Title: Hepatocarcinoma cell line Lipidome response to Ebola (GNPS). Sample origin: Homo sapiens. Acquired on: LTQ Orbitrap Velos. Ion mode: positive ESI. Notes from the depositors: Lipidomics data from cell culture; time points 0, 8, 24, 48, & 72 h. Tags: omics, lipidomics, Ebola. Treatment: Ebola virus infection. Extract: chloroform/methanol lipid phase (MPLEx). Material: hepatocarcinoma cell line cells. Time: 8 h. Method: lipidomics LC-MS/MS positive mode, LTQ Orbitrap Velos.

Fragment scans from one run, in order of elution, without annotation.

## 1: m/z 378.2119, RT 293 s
360.377 100
99.014 85
115.156 79
141.143 73
361.219 70
113.143 64
123.041 63
248.242 54
111.072 45
343.130 42
157.150 36
137.083 36
231.244 25
109.120 20

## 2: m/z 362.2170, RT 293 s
345.266 100
344.377 27
157.063 17
101.069 12
113.154 11
97.126 11
115.118 10
153.173 7
123.096 6
232.220 6
327.326 6
271.152 5
95.084 5
295.185 5

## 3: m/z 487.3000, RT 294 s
375.172 100
431.235 25
319.109 10
487.303 3

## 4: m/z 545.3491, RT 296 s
527.246 100
528.291 56
509.293 26
415.239 25
510.358 19
487.314 18
457.327 16
485.350 14
341.198 11
501.189 10
267.295 9
253.176 9
343.267 9
471.319 9

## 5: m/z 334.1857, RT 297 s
317.190 100
316.282 80
97.093 40
101.103 36
171.149 34
169.118 27
299.038 27
115.078 26
167.123 25
99.095 22
113.144 21
157.106 19
125.112 19
123.087 13

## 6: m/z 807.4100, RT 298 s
732.435 100
343.228 78
199.130 45
661.377 31
201.138 18
663.400 15
706.448 9
677.445 4
789.499 4
775.487 3
747.571 3
709.237 2
676.649 2
657.497 2

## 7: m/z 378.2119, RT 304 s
360.339 100
361.226 86
99.005 80
115.050 70
97.080 54
248.188 52
157.145 41
101.028 41
123.132 39
141.125 33
343.162 24
142.066 24
111.109 22
231.138 21

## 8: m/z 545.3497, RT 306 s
527.360 100
528.428 61
415.331 33
485.265 28
341.277 19
457.395 18
451.414 17
413.333 15
489.291 12
311.164 12
508.095 12
355.433 12
383.180 12
487.457 11

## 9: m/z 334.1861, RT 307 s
317.184 100
316.226 71
169.129 37
97.066 30
171.140 30
157.099 23
101.089 20
109.135 20
299.183 17
115.101 16
149.159 14
99.123 14
123.113 12
274.144 11

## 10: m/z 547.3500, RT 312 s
529.525 100
530.394 70
512.452 33
487.205 31
417.447 25
489.406 25
511.530 24
491.292 22
311.279 20
449.262 19
528.851 15
503.482 13
459.410 13
419.457 12

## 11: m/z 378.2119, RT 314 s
360.259 100
99.131 76
361.148 72
248.183 57
113.112 55
115.146 53
141.125 44
97.019 40
111.037 40
157.107 32
123.158 26
101.100 24
290.309 15
359.272 12

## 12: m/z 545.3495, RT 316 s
527.613 100
528.476 43
489.340 42
510.473 41
355.127 35
429.372 35
339.329 33
485.222 31
482.071 28
375.320 26
487.061 25
525.251 25
295.101 24
171.213 23
